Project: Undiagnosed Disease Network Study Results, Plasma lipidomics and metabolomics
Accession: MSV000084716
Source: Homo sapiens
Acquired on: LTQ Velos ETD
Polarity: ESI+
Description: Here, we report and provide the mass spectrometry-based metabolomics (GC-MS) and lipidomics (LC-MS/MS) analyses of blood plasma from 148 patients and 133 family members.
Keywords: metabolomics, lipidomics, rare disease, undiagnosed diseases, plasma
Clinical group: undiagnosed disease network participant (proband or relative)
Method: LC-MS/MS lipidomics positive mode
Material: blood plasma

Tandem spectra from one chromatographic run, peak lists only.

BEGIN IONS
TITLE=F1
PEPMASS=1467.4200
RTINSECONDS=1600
935.0524 39
944.5482 16
973.8716 10
1219.1826 30
1389.2329 55
1398.8680 48
1406.2051 60
1409.8817 33
1413.1832 81
1449.1284 100
END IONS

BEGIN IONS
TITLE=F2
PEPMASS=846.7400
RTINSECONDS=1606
546.4470 9
547.4766 17
548.4507 26
549.4520 29
550.4494 12
551.4645 12
573.4737 10
574.4673 12
575.4503 14
600.4767 19
601.4720 27
811.6909 12
828.8020 7
829.6791 100
END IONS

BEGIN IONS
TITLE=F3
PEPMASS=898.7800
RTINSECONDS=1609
597.4803 3
598.4848 8
599.4941 17
600.4988 31
601.4700 31
602.4905 7
603.4818 7
863.6848 6
880.7151 19
881.6974 100
END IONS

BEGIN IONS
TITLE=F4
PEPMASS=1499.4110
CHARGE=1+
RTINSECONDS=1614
327.0363 24
354.9957 54
415.1758 50
429.0497 60
503.0949 100
504.0199 49
1445.6466 70
1450.0244 35
1451.0992 63
1452.9800 29
1465.2842 24
1466.1847 34
1481.2108 47
1481.8760 26
END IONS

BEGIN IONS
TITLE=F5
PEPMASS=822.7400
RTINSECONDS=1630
521.4199 26
522.4006 70
523.3911 88
524.4136 67
525.3981 62
547.4293 22
548.4198 77
549.4026 100
550.4131 39
551.4261 42
576.4341 54
577.4289 83
605.4661 19
805.5828 36
END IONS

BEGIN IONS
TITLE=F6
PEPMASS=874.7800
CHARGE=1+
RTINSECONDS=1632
573.4772 15
574.5235 48
575.5173 60
576.5236 46
577.5154 46
599.5426 3
600.5225 8
601.5462 21
602.5479 45
603.5356 46
839.7587 11
856.9504 15
857.7852 100
END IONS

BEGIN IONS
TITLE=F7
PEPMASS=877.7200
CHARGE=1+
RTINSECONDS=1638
575.4846 12
576.5200 2
577.5366 3
578.5156 2
595.4892 21
597.4602 100
598.4835 8
599.4944 19
600.5135 2
621.4958 79
622.4930 8
623.5021 11
859.7155 5
860.7692 4
END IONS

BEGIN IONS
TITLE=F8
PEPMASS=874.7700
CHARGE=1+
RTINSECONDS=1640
574.4810 11
575.4616 19
576.4565 28
577.4686 33
578.4716 11
579.4566 10
599.4966 7
600.4855 24
601.4764 32
602.4807 6
603.4714 7
839.6693 10
856.8367 9
857.6740 100
END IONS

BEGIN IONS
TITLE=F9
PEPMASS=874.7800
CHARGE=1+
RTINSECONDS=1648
550.4598 13
551.4474 11
574.4860 17
575.4779 29
576.5099 25
577.4833 42
578.4948 43
579.4734 42
599.5001 8
600.4895 26
601.4713 36
839.7105 16
856.8337 10
857.7086 100
END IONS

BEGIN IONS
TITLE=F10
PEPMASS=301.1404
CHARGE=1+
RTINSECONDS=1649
113.0831 9
122.9432 15
133.0962 18
159.1095 16
171.0169 11
185.1438 8
223.0924 12
231.2321 6
240.1908 100
241.1557 34
245.0268 62
258.1741 8
284.2961 13
285.0291 6
END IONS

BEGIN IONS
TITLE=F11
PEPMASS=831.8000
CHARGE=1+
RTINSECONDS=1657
523.4458 11
524.4633 34
525.4399 35
549.5276 4
570.5756 27
571.5532 85
572.5192 100
575.4459 4
577.4963 2
603.5355 2
814.7286 9
END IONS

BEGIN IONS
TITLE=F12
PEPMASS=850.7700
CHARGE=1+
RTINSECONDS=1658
549.4694 30
550.4551 97
551.4286 100
552.4349 15
553.4250 12
575.4766 18
576.4666 64
577.4507 84
578.4425 35
579.4632 42
603.4625 4
604.4763 18
605.4931 27
833.6277 34
END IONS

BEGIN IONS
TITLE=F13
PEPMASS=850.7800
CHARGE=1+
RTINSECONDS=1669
549.5066 10
550.5373 31
551.5343 51
552.5179 64
553.4905 62
575.4904 20
576.5634 77
577.5184 100
578.5354 19
579.5300 21
604.6008 5
605.5433 8
815.7785 3
833.6606 15
END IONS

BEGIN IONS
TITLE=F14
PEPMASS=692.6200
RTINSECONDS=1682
146.9409 2
160.9730 2
243.2115 2
369.3555 58
370.3387 100
371.3344 63
674.6700 7
675.6532 34
END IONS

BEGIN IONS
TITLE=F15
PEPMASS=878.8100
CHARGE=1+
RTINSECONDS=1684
577.6709 39
578.6047 100
579.4919 54
603.6415 18
604.5986 54
605.5233 34
860.7596 9
861.7685 12
END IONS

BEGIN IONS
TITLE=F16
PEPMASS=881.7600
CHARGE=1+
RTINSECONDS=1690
577.4493 14
578.5265 3
579.4777 6
580.4930 8
581.4861 6
597.4429 7
599.4432 100
600.4365 6
601.4960 4
603.4741 10
606.4924 4
607.4779 4
625.4438 78
626.4103 5
END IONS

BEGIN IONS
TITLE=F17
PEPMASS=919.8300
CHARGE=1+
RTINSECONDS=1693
577.6345 15
604.4467 21
614.5708 15
615.6174 29
619.6030 20
623.6289 17
627.6291 13
635.5482 33
636.6406 31
637.5627 23
639.6092 13
859.6950 15
901.8367 100
902.8110 31
END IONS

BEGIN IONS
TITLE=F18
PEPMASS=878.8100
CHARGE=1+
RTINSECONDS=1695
575.5540 3
576.5624 11
577.5709 40
578.5823 98
579.5501 100
580.5374 12
581.5735 10
603.5682 15
604.5723 54
605.5600 62
861.7905 20
END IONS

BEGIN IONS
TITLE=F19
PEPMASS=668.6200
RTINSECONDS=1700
244.1827 2
273.1986 2
369.3509 44
370.2836 100
371.3518 67
650.5203 4
651.6102 9
END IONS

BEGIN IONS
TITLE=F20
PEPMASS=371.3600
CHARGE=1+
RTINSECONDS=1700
135.0443 37
162.0671 39
190.1016 35
204.1088 41
216.1491 46
230.1896 46
234.1860 32
243.1690 39
244.1461 100
258.1999 59
259.2219 44
260.1929 73
274.2128 61
288.2224 52
END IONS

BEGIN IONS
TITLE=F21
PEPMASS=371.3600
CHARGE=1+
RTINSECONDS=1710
135.0481 43
161.0967 44
162.0954 52
190.2257 44
216.1429 48
234.1978 44
244.2284 100
245.2312 63
258.2158 59
259.2494 56
260.2401 61
274.2864 52
288.2851 69
289.3228 42
END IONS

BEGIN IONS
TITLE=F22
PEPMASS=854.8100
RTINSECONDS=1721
551.5215 18
552.4996 56
553.4616 55
579.5500 25
580.5453 88
581.4937 100
609.6064 2
END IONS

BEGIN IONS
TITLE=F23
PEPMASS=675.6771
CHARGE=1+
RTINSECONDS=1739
104.9833 12
230.2689 13
305.2463 56
306.2489 100
307.2531 48
360.0914 11
370.3553 29
371.3624 22
414.2467 14
428.9375 12
464.3248 12
568.1336 14
593.9599 14
614.9057 12
END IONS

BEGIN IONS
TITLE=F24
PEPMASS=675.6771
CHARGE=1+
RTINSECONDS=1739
285.2060 2
305.2907 62
306.2773 100
307.2365 43
367.1385 2
369.3622 72
370.3604 4
371.4007 4
594.4609 2
639.6181 2
657.6388 8
658.6086 3
END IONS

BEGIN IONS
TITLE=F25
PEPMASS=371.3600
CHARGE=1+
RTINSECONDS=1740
135.0290 35
161.0265 39
162.0450 37
190.0816 36
204.1374 38
216.1539 52
230.1276 41
243.1242 53
244.1442 100
258.1951 64
259.1951 41
260.1890 73
274.2087 58
288.2171 59
END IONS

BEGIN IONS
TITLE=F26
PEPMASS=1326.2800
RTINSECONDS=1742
661.1818 36
673.7242 23
674.6996 100
998.0394 26
1179.1536 29
1222.9608 43
1229.1359 20
1236.0178 14
1268.8855 53
1269.6616 32
1280.8481 34
1294.8772 21
1309.2017 24
1310.1493 38
END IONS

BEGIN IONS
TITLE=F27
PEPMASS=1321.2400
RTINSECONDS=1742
885.9744 26
971.5750 20
1014.4966 27
1085.8760 37
1218.1990 20
1238.2473 51
1259.5215 75
1274.2892 11
1283.9843 43
1303.4462 100
1304.2152 93
END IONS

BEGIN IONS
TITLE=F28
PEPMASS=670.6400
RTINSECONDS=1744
218.1613 4
283.2302 5
303.1425 100
341.4178 4
369.3631 24
370.3279 68
371.3236 36
372.4483 5
610.5556 4
612.1821 5
634.9008 4
652.4488 26
653.4144 12
663.8292 8
END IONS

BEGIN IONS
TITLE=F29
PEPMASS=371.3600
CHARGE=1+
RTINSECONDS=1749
136.0364 43
162.0749 58
204.1717 43
230.1736 45
234.2185 51
243.2417 44
244.2196 100
245.1995 62
258.2226 58
259.2399 57
260.2126 63
274.2397 49
288.2762 56
289.2714 49
END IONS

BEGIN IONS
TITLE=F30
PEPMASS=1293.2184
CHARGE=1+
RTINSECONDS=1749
941.6037 22
1039.6622 41
1041.7716 100
1059.8981 61
1081.8040 22
1109.7646 22
1190.9342 28
1217.8162 18
1233.4449 39
1237.8636 69
1238.7648 23
1257.3915 35
1275.3275 51
1276.2407 36
END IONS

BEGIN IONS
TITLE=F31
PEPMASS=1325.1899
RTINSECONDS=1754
688.5369 14
886.7167 25
911.7029 22
912.8776 22
1104.5583 21
1179.2383 16
1236.1467 21
1249.3934 13
1259.0945 16
1264.9956 40
1266.1046 24
1267.9879 19
1275.1268 13
1307.7073 100
END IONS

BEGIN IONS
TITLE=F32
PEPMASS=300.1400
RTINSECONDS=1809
168.0934 5
180.9149 5
182.1912 23
209.2577 36
240.0280 27
241.1765 20
243.1260 40
245.1091 46
255.2150 10
283.1667 100
END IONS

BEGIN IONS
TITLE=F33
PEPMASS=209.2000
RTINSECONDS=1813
100.1310 2
139.1163 13
148.9481 95
151.0558 3
153.1108 3
163.0896 2
166.8815 49
182.2339 15
190.9633 100
END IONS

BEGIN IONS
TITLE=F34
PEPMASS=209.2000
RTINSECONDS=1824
100.1263 3
139.0551 10
148.9578 100
153.0462 3
166.9174 62
182.1522 13
190.9844 89
END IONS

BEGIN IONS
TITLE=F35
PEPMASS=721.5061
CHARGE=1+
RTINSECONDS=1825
465.4714 17
585.1799 25
586.2099 19
591.4017 24
595.1693 36
597.4216 20
633.4116 15
636.1561 35
647.4888 15
661.2825 51
663.3287 29
702.6931 24
703.6481 100
704.6171 27
END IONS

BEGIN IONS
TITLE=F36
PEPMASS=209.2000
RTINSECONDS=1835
100.1317 3
139.0717 10
148.9859 100
149.8624 3
166.9603 44
182.1540 11
190.9858 86
END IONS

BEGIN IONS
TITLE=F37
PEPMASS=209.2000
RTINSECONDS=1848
100.0643 3
139.0477 6
148.9328 100
166.9165 52
182.1451 9
189.9765 9
190.9804 79
END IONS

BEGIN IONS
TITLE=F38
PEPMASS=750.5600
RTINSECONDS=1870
390.1988 20
614.2040 17
615.0414 19
626.6443 57
663.5115 22
665.1869 44
687.5001 21
690.5441 37
691.4504 18
692.4650 45
707.9632 15
731.6403 27
732.7243 100
733.6006 47
END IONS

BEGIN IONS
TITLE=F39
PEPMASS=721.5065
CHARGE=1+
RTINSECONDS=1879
93.0246 33
123.0402 35
184.0732 62
257.0668 39
357.1458 65
358.7802 34
371.1629 100
372.1634 51
417.2778 36
451.0820 34
469.1947 87
471.0631 38
595.3447 84
617.5276 35
END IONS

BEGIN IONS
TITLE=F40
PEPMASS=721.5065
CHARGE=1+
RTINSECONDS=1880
443.2189 28
585.1041 38
595.3157 61
597.5667 44
609.3502 26
636.3684 100
637.0727 37
646.9177 21
661.2917 97
663.5596 32
685.5563 42
687.4738 20
703.1971 95
704.3677 95
END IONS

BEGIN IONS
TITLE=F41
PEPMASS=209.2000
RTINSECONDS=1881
100.1097 3
139.0189 13
148.9440 100
153.0840 2
166.9640 48
167.8892 2
190.9550 81
END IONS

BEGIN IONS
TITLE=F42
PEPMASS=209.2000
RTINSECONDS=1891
139.0285 9
148.9711 100
152.1964 4
166.9808 45
167.9910 2
182.1623 10
190.9865 88
192.0676 2
END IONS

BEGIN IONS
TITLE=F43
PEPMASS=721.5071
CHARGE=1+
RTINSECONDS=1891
98.9477 38
157.1971 39
183.0595 38
184.0738 61
357.1479 73
371.1654 100
469.1948 59
503.7638 33
595.3402 57
636.0742 37
636.5089 33
637.8224 36
657.3441 46
674.7384 47
END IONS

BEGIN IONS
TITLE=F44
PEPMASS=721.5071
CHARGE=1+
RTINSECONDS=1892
373.1589 30
533.4478 26
585.0031 50
586.0029 25
595.2654 87
597.3793 25
636.2219 100
660.9396 31
661.5558 57
663.4265 28
685.4119 41
702.4286 33
703.5362 89
704.4863 60
END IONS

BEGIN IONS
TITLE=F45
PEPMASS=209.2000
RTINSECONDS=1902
139.1603 13
148.9573 100
153.0516 2
166.1299 3
166.9948 50
182.1952 15
191.0653 84
END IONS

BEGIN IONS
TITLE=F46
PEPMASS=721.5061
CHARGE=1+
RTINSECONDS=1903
537.7212 23
585.2369 69
589.3742 26
595.2875 82
597.4420 50
636.4037 94
637.2699 25
660.6463 26
661.4695 88
663.2455 56
685.4147 49
702.6334 51
703.5948 100
704.3145 53
END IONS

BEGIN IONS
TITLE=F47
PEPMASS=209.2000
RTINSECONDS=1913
100.1051 5
139.1294 14
149.0053 100
150.0406 2
153.0630 3
166.9608 53
182.1704 15
190.0011 5
191.0362 82
END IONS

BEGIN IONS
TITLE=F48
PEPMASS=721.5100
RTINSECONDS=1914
373.1345 15
533.2232 23
585.1342 27
595.2609 35
597.4907 24
636.2050 87
647.4807 14
661.4034 100
662.5090 18
663.2321 30
685.3287 22
702.6075 35
703.6368 59
704.5820 24
END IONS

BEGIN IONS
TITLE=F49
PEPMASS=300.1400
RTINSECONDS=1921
96.1349 9
127.1600 7
153.0187 12
199.2543 7
212.1591 46
226.2171 16
228.1890 27
239.9910 7
242.2674 21
245.1561 36
262.1874 21
272.2155 12
282.2345 100
283.1163 39
END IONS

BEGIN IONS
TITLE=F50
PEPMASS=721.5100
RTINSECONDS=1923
138.8338 38
184.0749 60
197.0799 42
293.1291 37
343.1234 37
357.1492 89
371.1659 71
387.9824 36
489.9628 37
595.3412 100
595.7188 36
609.3232 37
649.0674 37
666.8929 37
END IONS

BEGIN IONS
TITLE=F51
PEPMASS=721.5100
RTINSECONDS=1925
584.9702 36
585.8090 25
595.3389 70
597.4599 24
636.2493 70
637.1317 26
658.4989 23
661.3665 100
663.0713 40
665.3574 22
685.8986 35
702.5903 32
703.5256 87
704.5124 41
END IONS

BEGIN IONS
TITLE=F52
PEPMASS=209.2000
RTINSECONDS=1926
139.1504 11
149.0011 100
153.0783 3
166.9758 53
182.1534 12
191.1457 75
192.1996 2
END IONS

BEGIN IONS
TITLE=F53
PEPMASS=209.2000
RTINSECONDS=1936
139.0390 15
148.9993 100
166.9754 46
182.2185 13
190.9884 75
191.9911 2
END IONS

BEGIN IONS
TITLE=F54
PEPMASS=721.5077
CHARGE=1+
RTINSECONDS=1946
107.9671 63
197.0806 41
255.1188 39
271.2487 34
311.1641 34
355.7566 32
357.1465 94
371.1658 100
372.1678 53
385.1864 36
401.9608 39
469.1968 52
595.3243 65
642.7189 35
END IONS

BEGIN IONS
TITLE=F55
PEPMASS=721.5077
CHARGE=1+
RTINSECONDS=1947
443.5150 21
586.1680 31
595.2354 83
597.5087 36
633.3752 23
636.3455 100
637.2166 22
661.4316 91
663.1075 42
685.4381 27
700.7788 25
702.6558 36
703.5801 100
704.4514 67
END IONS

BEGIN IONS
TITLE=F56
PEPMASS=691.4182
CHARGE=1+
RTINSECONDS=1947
123.0424 6
181.0827 9
187.9034 5
288.0461 6
301.1401 20
343.1315 45
357.1476 100
368.2630 6
371.1631 37
385.1790 6
413.2662 40
440.5266 6
564.5834 6
673.5007 76
END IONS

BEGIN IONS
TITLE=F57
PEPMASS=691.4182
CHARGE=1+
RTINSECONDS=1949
301.0911 23
413.1727 100
555.0750 2
606.3782 2
631.4807 3
672.5994 3
673.4880 12
674.4822 5
END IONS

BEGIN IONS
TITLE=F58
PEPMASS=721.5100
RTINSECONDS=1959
477.3592 18
585.0518 36
586.1594 25
589.2996 23
591.2696 20
595.3133 60
597.5374 34
636.2417 81
647.3295 27
661.2666 100
663.4572 51
702.5694 33
703.5544 48
704.4819 36
END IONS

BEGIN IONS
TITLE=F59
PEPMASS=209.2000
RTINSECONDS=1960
148.9816 100
166.9720 43
182.2147 9
190.9919 79
END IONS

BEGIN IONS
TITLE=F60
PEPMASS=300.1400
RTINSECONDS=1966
109.0133 22
146.0612 8
161.0951 14
199.1108 11
205.0471 9
216.8695 3
226.2231 7
237.1197 10
241.0844 5
245.0771 14
261.9296 6
272.1254 16
282.0368 24
283.1770 100
END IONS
